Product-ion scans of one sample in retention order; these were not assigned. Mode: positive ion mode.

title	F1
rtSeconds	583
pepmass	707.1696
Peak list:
[147.063, 2]
[193.082, 2]
[223.063, 5]
[225.049, 2]
[285.007, 2]
[286.009, 2]
[287.006, 2]
[300.062, 2]
[341.020, 2]
[355.071, 6]
[357.072, 3]
[358.067, 2]
[359.065, 2]
[361.023, 1]
[373.097, 2]
[431.086, 2]
[432.087, 1]
[707.169, 100]
$$$$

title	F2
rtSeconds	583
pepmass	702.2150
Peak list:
[162.905, 12]
[223.063, 43]
[224.069, 13]
[266.996, 20]
[281.052, 29]
[285.009, 25]
[297.082, 19]
[299.061, 38]
[301.064, 14]
[341.016, 15]
[342.772, 16]
[355.070, 100]
[356.068, 41]
[357.065, 13]
[359.027, 48]
[360.032, 14]
[371.101, 28]
[373.078, 14]
$$$$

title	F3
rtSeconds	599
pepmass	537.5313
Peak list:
[82.945, 5]
[123.040, 12]
[211.094, 7]
[281.295, 22]
[282.280, 100]
[283.284, 30]
[299.307, 16]
[309.103, 11]
[318.796, 11]
[363.784, 13]
[365.164, 6]
[381.802, 7]
[408.785, 5]
[537.530, 5]
$$$$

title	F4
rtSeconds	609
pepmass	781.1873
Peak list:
[149.047, 3]
[225.062, 3]
[281.049, 3]
[282.052, 3]
[283.051, 4]
[285.009, 4]
[299.060, 6]
[300.061, 5]
[355.070, 8]
[356.071, 7]
[357.070, 8]
[359.026, 3]
[360.032, 4]
[361.030, 4]
[372.104, 3]
[373.102, 3]
[431.088, 5]
[781.186, 100]
$$$$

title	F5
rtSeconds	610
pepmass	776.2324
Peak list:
[149.045, 10]
[223.063, 34]
[225.043, 16]
[281.049, 19]
[285.009, 14]
[297.081, 13]
[299.060, 44]
[301.060, 10]
[341.018, 17]
[355.069, 100]
[356.070, 31]
[357.072, 22]
[359.031, 44]
[360.027, 12]
[371.100, 32]
[373.095, 10]
[429.085, 33]
[430.088, 17]
$$$$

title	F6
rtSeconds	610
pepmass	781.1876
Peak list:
[179.069, 3]
[223.063, 8]
[225.042, 6]
[281.048, 4]
[282.054, 4]
[299.066, 7]
[300.070, 7]
[341.015, 5]
[355.070, 17]
[356.068, 12]
[357.068, 10]
[358.063, 3]
[359.071, 4]
[360.034, 4]
[361.031, 3]
[373.097, 3]
[431.084, 4]
[781.189, 100]
$$$$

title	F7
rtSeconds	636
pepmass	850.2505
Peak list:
[149.045, 9]
[223.063, 21]
[281.049, 11]
[285.011, 12]
[299.063, 23]
[341.017, 11]
[355.071, 100]
[356.071, 30]
[357.071, 14]
[359.027, 22]
[360.029, 9]
[371.099, 28]
[372.104, 15]
[373.095, 10]
[429.090, 17]
[430.093, 11]
[431.084, 8]
[445.123, 11]
$$$$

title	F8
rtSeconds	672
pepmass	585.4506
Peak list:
[123.041, 10]
[158.962, 6]
[164.080, 4]
[182.086, 4]
[183.063, 5]
[197.077, 7]
[209.076, 6]
[239.121, 4]
[529.395, 4]
[585.449, 100]
$$$$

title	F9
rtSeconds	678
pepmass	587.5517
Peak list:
[117.960, 6]
[123.044, 8]
[163.113, 7]
[165.052, 6]
[183.061, 5]
[195.097, 7]
[197.080, 11]
[237.114, 8]
[307.157, 5]
[329.162, 6]
[343.171, 6]
[527.409, 6]
[585.464, 8]
[587.552, 100]
$$$$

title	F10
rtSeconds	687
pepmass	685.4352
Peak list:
[685.435, 100]
$$$$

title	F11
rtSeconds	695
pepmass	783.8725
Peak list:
[123.042, 7]
[124.084, 6]
[195.100, 6]
[226.954, 9]
[237.113, 6]
[335.179, 6]
[369.154, 7]
[781.712, 6]
[783.872, 100]
$$$$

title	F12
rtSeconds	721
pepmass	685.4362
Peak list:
[123.043, 5]
[158.966, 5]
[193.083, 5]
[216.925, 5]
[226.945, 5]
[237.107, 6]
[295.115, 6]
[683.426, 8]
[685.436, 100]
$$$$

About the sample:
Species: Acinonyx jubatus
Mass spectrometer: maXis
Health: healthy
Time: Pre-transition
Treatment: diet change to new meat diet
Method: C18 positive ESI maXis
Material: feces
Project: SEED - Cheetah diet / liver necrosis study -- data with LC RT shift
